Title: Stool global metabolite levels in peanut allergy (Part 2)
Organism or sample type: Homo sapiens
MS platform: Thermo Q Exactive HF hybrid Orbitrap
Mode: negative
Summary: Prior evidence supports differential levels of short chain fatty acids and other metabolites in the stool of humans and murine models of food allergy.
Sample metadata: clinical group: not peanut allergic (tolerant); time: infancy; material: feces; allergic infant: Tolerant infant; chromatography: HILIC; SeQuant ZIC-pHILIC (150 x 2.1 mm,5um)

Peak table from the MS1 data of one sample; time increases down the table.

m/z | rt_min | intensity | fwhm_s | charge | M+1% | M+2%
388.136 | 12.48 | 5.4e4 | 15 | - | - | -
351.083 | 12.48 | 4.7e4 | 15 | - | - | -
92.021 | 12.48 | 4.0e4 | 21 | - | - | -
203.067 | 12.50 | 1.5e5 | 24 | - | - | -
243.049 | 12.50 | 1.2e5 | 17 | - | - | -
263.077 | 12.50 | 9.9e4 | 20 | - | - | -
281.088 | 12.50 | 8.8e4 | 19 | - | - | -
243.062 | 12.50 | 7.8e4 | 32 | - | - | -
87.008 | 12.50 | 7.0e4 | 36 | - | - | -
210.052 | 12.50 | 5.5e4 | 12 | - | - | -
114.055 | 12.50 | 4.8e4 | 16 | - | - | -
94.997 | 12.50 | 4.2e4 | 48 | - | - | -
274.104 | 12.52 | 1.2e5 | 16 | 1 | 12 | -
95.979 | 12.52 | 7.6e4 | 27 | - | - | -
113.024 | 12.52 | 5.6e4 | 16 | - | - | -
363.091 | 12.52 | 4.3e4 | 14 | - | - | -
201.051 | 12.52 | 4.2e4 | 27 | - | - | -
143.034 | 12.54 | 8.5e4 | 30 | - | - | -
134.960 | 12.54 | 4.9e4 | 29 | - | - | -
167.017 | 12.54 | 4.8e4 | 7 | - | - | -
374.121 | 12.54 | 4.5e4 | 13 | - | - | -
253.050 | 12.57 | 2.8e5 | 13 | 1 | 8 | 4
147.062 | 12.57 | 7.4e4 | 8 | - | - | -
157.014 | 12.57 | 5.4e4 | 15 | - | - | -
268.086 | 12.57 | 4.7e4 | 16 | - | - | -
404.104 | 12.59 | 2.1e5 | 16 | 1 | 14 | -
402.131 | 12.59 | 8.5e4 | 21 | 1 | 25 | -
332.110 | 12.59 | 6.6e4 | 20 | - | - | -
200.561 | 12.59 | 6.1e4 | 17 | 2 | 35 | -
90.027 | 12.59 | 4.9e4 | 16 | - | - | -
74.024 | 12.59 | 4.1e4 | 37 | - | - | -
296.089 | 12.61 | 2.6e5 | 14 | 1 | 13 | -
216.135 | 12.61 | 2.2e5 | 17 | 1 | 11 | -
325.077 | 12.61 | 1.4e5 | 31 | 1 | 17 | -
95.979 | 12.61 | 7.2e4 | 37 | - | - | -
171.029 | 12.61 | 7.1e4 | 18 | - | - | -
189.040 | 12.61 | 6.1e4 | 18 | - | - | -
256.130 | 12.61 | 6.1e4 | 14 | 1 | 18 | -
115.039 | 12.61 | 5.6e4 | 18 | - | - | -
82.502 | 12.61 | 4.9e4 | 22 | - | - | -
190.072 | 12.63 | 3.6e5 | 12 | 1 | 5 | -
221.972 | 12.63 | 1.7e5 | 21 | - | - | -
98.024 | 12.63 | 1.1e5 | 19 | - | - | -
207.051 | 12.63 | 1.1e5 | 17 | - | - | -
111.019 | 12.63 | 4.1e4 | 16 | - | - | -
89.039 | 12.63 | 4.1e4 | 22 | - | - | -
167.997 | 12.66 | 2.1e5 | 13 | - | - | -
234.062 | 12.66 | 9.4e4 | 18 | 1 | 12 | -
285.120 | 12.66 | 6.5e4 | 11 | - | - | -
135.045 | 12.66 | 5.7e4 | 32 | - | - | -
132.066 | 12.68 | 1.1e5 | 14 | - | - | -
487.131 | 12.68 | 9.0e4 | 12 | 1 | 23 | -
204.051 | 12.68 | 6.4e4 | 15 | - | - | -
131.034 | 12.68 | 6.2e4 | 15 | - | - | -
89.008 | 12.68 | 4.7e4 | 31 | - | - | -
182.009 | 12.68 | 4.3e4 | 13 | - | - | -
160.025 | 12.70 | 2.9e5 | 13 | 1 | 6 | -
144.982 | 12.70 | 1.4e5 | 12 | - | - | -
115.076 | 12.70 | 9.2e4 | 12 | - | - | -
145.044 | 12.70 | 8.8e4 | 8 | - | - | -
288.073 | 12.70 | 8.7e4 | 12 | 1 | 14 | -
275.125 | 12.70 | 5.6e4 | 13 | - | - | -
533.247 | 12.70 | 4.2e4 | 18 | 1 | 34 | -
515.126 | 12.72 | 1.6e5 | 29 | 1 | 22 | -
166.996 | 12.72 | 4.9e4 | 12 | - | - | -
124.007 | 12.72 | 4.9e4 | 16 | - | - | -
165.040 | 12.72 | 4.8e4 | 46 | - | - | -
138.019 | 12.72 | 4.2e4 | 19 | - | - | -
103.998 | 12.72 | 3.9e4 | 14 | - | - | -
133.014 | 12.74 | 2.0e5 | 6 | - | - | -
233.060 | 12.74 | 1.4e5 | 15 | - | - | -
171.139 | 12.74 | 6.5e4 | 40 | - | - | -
128.017 | 12.74 | 5.5e4 | 11 | - | - | -
176.986 | 12.74 | 4.9e4 | 12 | - | - | -
129.055 | 12.74 | 4.6e4 | 16 | - | - | -
259.141 | 12.76 | 4.9e4 | 23 | - | - | -
117.055 | 12.76 | 4.0e4 | 36 | - | - | -
175.024 | 12.78 | 3.0e5 | 12 | 1 | 6 | -
276.072 | 12.78 | 1.4e5 | 12 | 1 | 10 | -
246.146 | 12.78 | 6.6e4 | 18 | - | - | -
210.008 | 12.78 | 5.5e4 | 10 | - | - | -
228.062 | 12.78 | 4.8e4 | 16 | - | - | -
134.960 | 12.78 | 3.9e4 | 25 | - | - | -
116.017 | 12.80 | 1.2e5 | 11 | - | - | -
145.045 | 12.80 | 1.2e5 | 10 | - | - | -
210.007 | 12.80 | 5.9e4 | 15 | - | - | -
273.157 | 12.80 | 5.7e4 | 15 | - | - | -
91.039 | 12.80 | 4.4e4 | 54 | - | - | -
92.021 | 12.80 | 4.4e4 | 22 | - | - | -
111.019 | 12.80 | 4.3e4 | 11 | - | - | -
93.000 | 12.80 | 4.2e4 | 25 | - | - | -
164.071 | 12.80 | 4.0e4 | 28 | - | - | -
176.056 | 12.82 | 1.0e5 | 14 | 1 | 5 | -
191.019 | 12.82 | 7.8e4 | 15 | - | - | -
115.039 | 12.82 | 5.1e4 | 29 | - | - | -
96.976 | 12.82 | 4.0e4 | 6 | - | - | -
103.020 | 12.84 | 6.9e4 | 6 | - | - | -
260.089 | 12.84 | 6.7e4 | 29 | - | - | -
122.967 | 12.84 | 5.8e4 | 10 | - | - | -
102.984 | 12.86 | 2.0e5 | 7 | - | - | -
179.001 | 12.86 | 1.7e5 | 12 | - | - | -
161.009 | 12.86 | 1.1e5 | 11 | - | - | -
178.071 | 12.86 | 9.4e4 | 15 | - | - | -
194.058 | 12.86 | 5.5e4 | 18 | - | - | -
299.098 | 12.86 | 4.7e4 | 14 | - | - | -
114.055 | 12.86 | 4.7e4 | 10 | - | - | -
102.984 | 12.91 | 3.1e5 | 7 | 1 | 4 | -
247.031 | 12.93 | 1.2e5 | 15 | - | - | -
253.046 | 12.93 | 1.2e5 | 11 | 1 | 13 | -
389.124 | 12.93 | 9.6e4 | 19 | 1 | 21 | -
111.019 | 12.93 | 4.7e4 | 17 | - | - | -
93.018 | 12.93 | 3.9e4 | 18 | - | - | -
146.045 | 12.97 | 5.0e4 | 42 | - | - | -
219.062 | 12.97 | 4.5e4 | 13 | - | - | -
103.021 | 12.99 | 2.9e5 | 12 | 1 | 3 | 3
148.991 | 13.01 | 1.1e5 | 11 | - | - | -
161.045 | 13.01 | 1.1e5 | 57 | - | - | -
259.057 | 13.01 | 5.5e4 | 13 | - | - | -
96.976 | 13.01 | 4.8e4 | 10 | - | - | -
131.034 | 13.01 | 4.5e4 | 14 | - | - | -
102.984 | 13.04 | 1.9e5 | 7 | - | - | -
101.023 | 13.04 | 1.1e5 | 84 | - | - | -
364.073 | 13.04 | 6.9e4 | 13 | 2 | 22 | -
102.984 | 13.06 | 1.1e5 | 9 | - | - | -
247.046 | 13.06 | 9.6e4 | 18 | 1 | 11 | -
129.055 | 13.06 | 4.2e4 | 13 | - | - | -
133.041 | 13.08 | 1.2e5 | 4 | - | - | -
187.024 | 13.08 | 9.3e4 | 15 | - | - | -
114.055 | 13.08 | 3.9e4 | 12 | - | - | -
202.119 | 13.12 | 2.3e5 | 14 | 1 | 7 | -
96.969 | 13.12 | 2.0e5 | 56 | - | - | -
87.008 | 13.12 | 4.8e4 | 32 | - | - | -
132.985 | 13.14 | 2.7e5 | 4 | - | - | -
200.986 | 13.14 | 1.6e5 | 14 | 1 | 8 | -
166.054 | 13.14 | 8.8e4 | 12 | - | - | -
232.130 | 13.14 | 7.9e4 | 12 | - | - | -
307.151 | 13.14 | 6.8e4 | 16 | - | - | -
122.967 | 13.14 | 6.1e4 | 21 | - | - | -
156.943 | 13.14 | 4.9e4 | 45 | - | - | -
166.014 | 13.14 | 4.6e4 | 13 | - | - | -
190.035 | 13.17 | 1.2e5 | 14 | - | - | -
252.102 | 13.17 | 8.5e4 | 14 | - | - | -
71.013 | 13.19 | 5.1e4 | 14 | - | - | -
92.021 | 13.19 | 4.7e4 | 30 | - | - | -
89.039 | 13.19 | 4.5e4 | 8 | - | - | -
156.943 | 13.19 | 4.3e4 | 15 | - | - | -
317.099 | 13.21 | 1.6e5 | 11 | 1 | 12 | -
134.960 | 13.21 | 5.0e4 | 71 | - | - | -
98.966 | 13.21 | 4.7e4 | 36 | - | - | -
111.019 | 13.21 | 4.2e4 | 10 | - | - | -
132.985 | 13.23 | 3.0e5 | 6 | 1 | 4 | -
205.035 | 13.23 | 1.3e5 | 16 | 1 | 8 | -
230.126 | 13.23 | 8.6e4 | 14 | - | - | -
95.979 | 13.23 | 6.1e4 | 13 | - | - | -
114.055 | 13.23 | 4.1e4 | 21 | - | - | -
131.034 | 13.23 | 3.9e4 | 14 | - | - | -
133.041 | 13.25 | 2.6e5 | 15 | - | - | -
122.967 | 13.27 | 6.3e4 | 26 | - | - | -
115.039 | 13.27 | 3.9e4 | 14 | - | - | -
165.019 | 13.29 | 2.7e5 | 14 | - | - | -
89.038 | 13.29 | 4.8e4 | 9 | - | - | -
111.019 | 13.29 | 4.5e4 | 8 | - | - | -
175.024 | 13.29 | 4.2e4 | 9 | - | - | -
302.147 | 13.31 | 6.1e4 | 15 | 1 | 13 | -
122.024 | 13.36 | 7.2e4 | 14 | - | - | -
128.035 | 13.38 | 4.3e4 | 18 | - | - | -
355.088 | 13.40 | 7.9e4 | 22 | - | - | -
147.029 | 13.40 | 5.6e4 | 36 | - | - | -
503.162 | 13.42 | 1.3e5 | 39 | 1 | 19 | 5
280.046 | 13.42 | 5.5e4 | 14 | 1 | 17 | -
247.130 | 13.42 | 4.8e4 | 16 | - | - | -
111.019 | 13.42 | 4.0e4 | 24 | - | - | -
179.055 | 13.44 | 5.2e4 | 16 | - | - | -
345.214 | 13.47 | 9.2e4 | 16 | 1 | 17 | -
179.056 | 13.47 | 6.1e4 | 14 | - | - | -
353.073 | 13.47 | 4.3e4 | 17 | - | - | -
128.035 | 13.47 | 4.0e4 | 12 | - | - | -
139.003 | 13.49 | 1.8e5 | 12 | - | - | -
239.101 | 13.49 | 1.0e5 | 13 | 1 | 10 | -
267.108 | 13.49 | 7.3e4 | 14 | - | - | -
89.008 | 13.49 | 5.0e4 | 18 | - | - | -
94.963 | 13.49 | 4.0e4 | 26 | - | - | -
141.019 | 13.51 | 4.2e4 | 9 | - | - | -
92.000 | 13.51 | 4.0e4 | 11 | - | - | -
69.033 | 13.53 | 1.3e5 | 12 | - | - | -
191.019 | 13.53 | 6.0e4 | 13 | - | - | -
116.071 | 13.55 | 3.2e5 | 213 | - | - | -
274.141 | 13.55 | 8.4e4 | 14 | 1 | 11 | -
343.088 | 13.55 | 6.5e4 | 13 | - | - | -
95.013 | 13.55 | 5.6e4 | 12 | - | - | -
164.071 | 13.55 | 4.3e4 | 46 | - | - | -
319.115 | 13.58 | 1.1e5 | 22 | - | - | -
171.139 | 13.58 | 5.8e4 | 81 | - | - | -
225.985 | 13.58 | 4.7e4 | 14 | - | - | -
93.000 | 13.58 | 4.2e4 | 57 | - | - | -
115.039 | 13.58 | 4.1e4 | 15 | - | - | -
96.976 | 13.58 | 3.9e4 | 14 | - | - | -
129.055 | 13.60 | 5.0e4 | 34 | 1 | 6 | -
176.002 | 13.60 | 4.6e4 | 15 | - | - | -
132.012 | 13.60 | 3.9e4 | 11 | - | - | -
